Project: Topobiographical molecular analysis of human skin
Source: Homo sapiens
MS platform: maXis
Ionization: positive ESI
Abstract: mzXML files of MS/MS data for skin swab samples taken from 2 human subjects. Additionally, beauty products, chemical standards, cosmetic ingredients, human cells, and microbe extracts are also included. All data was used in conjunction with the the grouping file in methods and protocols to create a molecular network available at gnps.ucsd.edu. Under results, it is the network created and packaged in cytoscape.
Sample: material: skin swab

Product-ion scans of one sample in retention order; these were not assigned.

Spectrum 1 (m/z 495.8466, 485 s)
- >70%: 484.3484 492.8621 493.3632 495.8416
- 30-70%: 173.1529 214.1542 484.8510 493.8644
- 10-30%: 115.1117 185.1331 231.1942 243.1743 272.1955 272.6971 301.2173 485.3487
- <10%: 117.0897 330.2373

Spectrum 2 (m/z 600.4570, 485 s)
- >70%: 135.0435
- 30-70%: 600.4489
- 10-30%: 117.0898 127.1490 136.0458 269.1202 581.5074
- <10%: 95.0478 120.0850 141.1588 175.1319 197.0029 269.2069 291.1736 321.1800 566.4041 567.3887 598.4473

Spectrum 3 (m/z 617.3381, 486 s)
- >70%: 142.9406 497.3818 538.4667 615.4393
- 30-70%: 116.0368 144.1125 149.0152 237.0844 239.0872 247.0628 267.1166 269.7224 283.1151 287.1521 361.2818 469.3621 513.3670 514.3784

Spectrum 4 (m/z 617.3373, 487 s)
- >70%: 617.3298
- 10-30%: 142.9358 497.3812 538.4636
- <10%: 104.9923 171.1195 237.0631 239.0834 337.1034 362.2642 405.2884 493.4096 498.3843 513.3796 537.3772 538.3795 539.4659 586.8461

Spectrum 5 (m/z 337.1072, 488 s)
- >70%: 337.1034
- <10%: 151.0975 219.2111 242.1099 283.1587 319.2659 335.2516

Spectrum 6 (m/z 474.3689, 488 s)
- >70%: 117.0899
- 30-70%: 173.1541 175.1314 233.1749
- 10-30%: 115.0732 115.1114 118.0948 176.1380 234.1774 291.2185
- <10%: 101.0968 137.1089 174.1549 231.1919 283.2490 423.3525 471.3241 471.3727

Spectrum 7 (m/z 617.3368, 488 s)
- >70%: 617.3290
- 10-30%: 538.4663
- <10%: 142.9365 166.1488 177.1165 243.1206 265.1052 284.2605 319.1807 361.2631 453.3454 469.3492 497.3814 498.3824 538.3793 539.4673 599.4354 615.4207

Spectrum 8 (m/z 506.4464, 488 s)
- >70%: 489.4110
- 30-70%: 239.1487
- 10-30%: 97.0430 107.0867 133.0842 151.0935 173.1552 177.1124 201.0502 221.1383 325.2476 339.3262 490.4161 491.4178 493.4065 503.3303 503.8248
- <10%: 107.9650

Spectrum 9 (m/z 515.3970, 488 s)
- >70%: 515.3903
- 10-30%: 123.0421 512.3991 513.3492
- <10%: 108.0848 127.0773 150.0656 162.9796 177.0896 178.0942 215.1240 232.1180 247.2011 254.1380 261.1296 479.3674 503.3552 513.4086

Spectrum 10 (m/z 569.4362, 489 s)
- >70%: 569.4296
- 30-70%: 493.4070 560.9192 561.4189 563.3933
- 10-30%: 133.0904 148.9570 157.1187 177.0953 215.1609 220.1364 262.2080 290.7193 378.2867 389.2890 402.7723 561.9273 567.3872

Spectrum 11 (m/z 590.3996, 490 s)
- >70%: 493.4075 510.4336
- 30-70%: 511.4382 577.4648
- 10-30%: 133.0827 177.1084 250.1882 299.2944 494.4108 512.4415 515.3951 577.5298
- <10%: 203.1500 216.1720 300.3192 359.2628 511.4921 544.3753

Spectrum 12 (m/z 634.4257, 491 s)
- >70%: 554.4605
- 10-30%: 537.4338 538.4413 555.4664 556.4691 559.4159
- <10%: 133.0816 134.0853 146.1242 175.1315 269.7092 275.1532 300.2260 357.2870 481.2925 509.2373 557.4707 599.4152

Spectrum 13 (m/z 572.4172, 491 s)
- >70%: 572.4093
- 30-70%: 569.4285 569.9306 570.4332
- 10-30%: 133.0863 291.2198 560.9187 561.4148 561.9193 563.3953 563.8932
- <10%: 215.1615 233.1742 235.1545 264.1797 293.2022 319.7429 349.2531

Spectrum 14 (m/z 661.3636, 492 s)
- >70%: 661.3555
- 10-30%: 541.4066 659.4805
- <10%: 133.0836 142.9368 177.1123 221.1360 239.0844 265.0984 287.1443 542.4099 581.3987 581.4590 582.4910 650.9722 651.4655 651.9736 653.4418

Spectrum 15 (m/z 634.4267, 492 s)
- >70%: 554.4598
- 30-70%: 537.4343 555.4629 559.4180
- 10-30%: 117.0893 538.4391
- <10%: 124.9881 133.0835 141.1137 142.1241 177.1105 199.1209 309.1867 343.3152 539.4246 628.9528 629.4701 631.4269

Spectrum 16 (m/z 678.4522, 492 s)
- >70%: 598.4868
- 10-30%: 365.1367 581.4557 599.4908 600.4965 603.4417
- <10%: 117.0908 125.9970 133.0832 164.0778 207.9759 233.1734 327.2476 337.1113 341.2408 366.1447 582.4743 675.3032

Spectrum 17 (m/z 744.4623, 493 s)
- >70%: 647.4695
- 30-70%: 173.1533 648.4721
- 10-30%: 115.1104 214.1538 231.1942
- <10%: 117.0905 174.1548 175.1310 232.1954 233.1737 269.7191 289.2353 291.2162 298.7419 347.2762 629.4557 649.4735

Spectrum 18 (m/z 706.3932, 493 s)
- >70%: 585.4316 706.3863
- 10-30%: 586.4371
- <10%: 142.9391 195.0588 239.0855 265.0992 287.1461 309.1296 361.2683 365.1374 405.2973 497.3758 587.4409 601.4291 625.4869 626.4277 626.5154

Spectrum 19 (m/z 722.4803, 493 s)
- >70%: 642.5141
- 30-70%: 626.5177 643.5203
- 10-30%: 627.5272 644.5225 647.4737
- <10%: 145.1191 158.9163 173.1138 181.1505 192.1399 199.1378 441.0934 598.4805 625.4816 628.5242 713.9814 719.2610

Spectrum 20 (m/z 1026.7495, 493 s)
- >70%: 1026.7344
- 10-30%: 1022.7827
- <10%: 115.0794 115.1099 134.0854 177.1323 218.0793 232.2029 621.4109 705.3734 871.6149 1005.7693 1021.7751 1023.6158 1023.7776 1024.0994 1024.7882 1024.9016

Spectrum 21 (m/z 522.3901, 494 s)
- >70%: 510.8911 511.3935 522.3839
- 30-70%: 173.1535 511.8947 513.3694 513.8718 519.4042 519.9053
- 10-30%: 115.1113 117.0901 214.1546 231.1948 243.1752 269.7193 272.1963 514.3741 520.4062

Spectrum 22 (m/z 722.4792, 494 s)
- >70%: 642.5156
- 30-70%: 643.5178
- 10-30%: 625.4882 626.5270 647.4693
- <10%: 105.0331 117.0899 145.1199 173.1137 183.0983 195.0045 304.2288 330.2398 415.2668 469.2477 598.4930 627.5184 644.5170

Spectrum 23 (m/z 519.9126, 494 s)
- >70%: 510.8921
- 30-70%: 173.1530 511.3934 513.3690 519.9069
- 10-30%: 115.1110 117.0907 231.1938 269.7189 298.7393 511.8945 513.8691
- <10%: 175.1331 233.1739 243.1760 289.2360 301.2158 514.3706

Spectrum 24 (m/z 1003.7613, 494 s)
- >70%: 173.1528 231.1936
- 30-70%: 906.6681
- 10-30%: 115.1109 159.1362 174.1575 175.1336 232.1961 233.1709 289.2376 347.2779 405.3200 907.6744 911.6287 912.6401 1003.7526
- <10%: 249.2070 291.2156

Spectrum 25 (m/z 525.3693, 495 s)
- >70%: 522.3847
- 30-70%: 513.8710 514.3728 521.8832 522.8851 525.3630
- 10-30%: 115.1115 173.1521 214.1543 243.1745 272.1953 513.3701 523.3843
- <10%: 231.1945 272.6981 301.2160 301.7184 514.8706

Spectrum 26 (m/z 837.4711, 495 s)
- >70%: 837.4597
- 10-30%: 717.5112 736.5261 737.5255
- <10%: 173.1522 214.1598 231.1947 243.1720 487.3241 538.5312 705.3841 718.5117 738.5425 749.4088 750.4175 757.5714 833.5925 834.5837

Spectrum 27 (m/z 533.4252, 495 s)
- >70%: 533.4195
- 30-70%: 524.9033 530.3615
- 10-30%: 115.1099 231.1979 307.1032 347.2787 484.3617 511.3906 521.8535 522.3637 525.4092 530.4100 530.8644 531.3640 531.8386
- <10%: 173.1523 526.4426

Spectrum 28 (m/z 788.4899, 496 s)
- >70%: 691.4957
- 30-70%: 692.4982
- 10-30%: 673.4837 693.5049
- <10%: 95.0826 212.1772 309.1308 577.4631 618.8856 674.4976 686.5378 687.5399 688.5657 694.5101 705.3804 772.4447 784.1223 786.6188

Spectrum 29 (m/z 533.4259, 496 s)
- >70%: 533.4223
- 30-70%: 530.3672 530.8474 531.8322
- 10-30%: 173.1513 191.0202 231.1913 249.0617 521.3696 521.8600 522.3527 524.9030 525.4104 525.9106 529.8630 530.3353 531.3429
- <10%: 189.0110

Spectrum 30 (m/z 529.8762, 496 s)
- >70%: 521.3552 529.8698
- 30-70%: 521.8614
- 10-30%: 115.1106 173.1534 231.1937 233.1768 249.0584 251.0559 280.1810 307.1080 338.2261 510.8953 522.3564 524.8978 526.3661
- <10%: 341.2959 522.8601
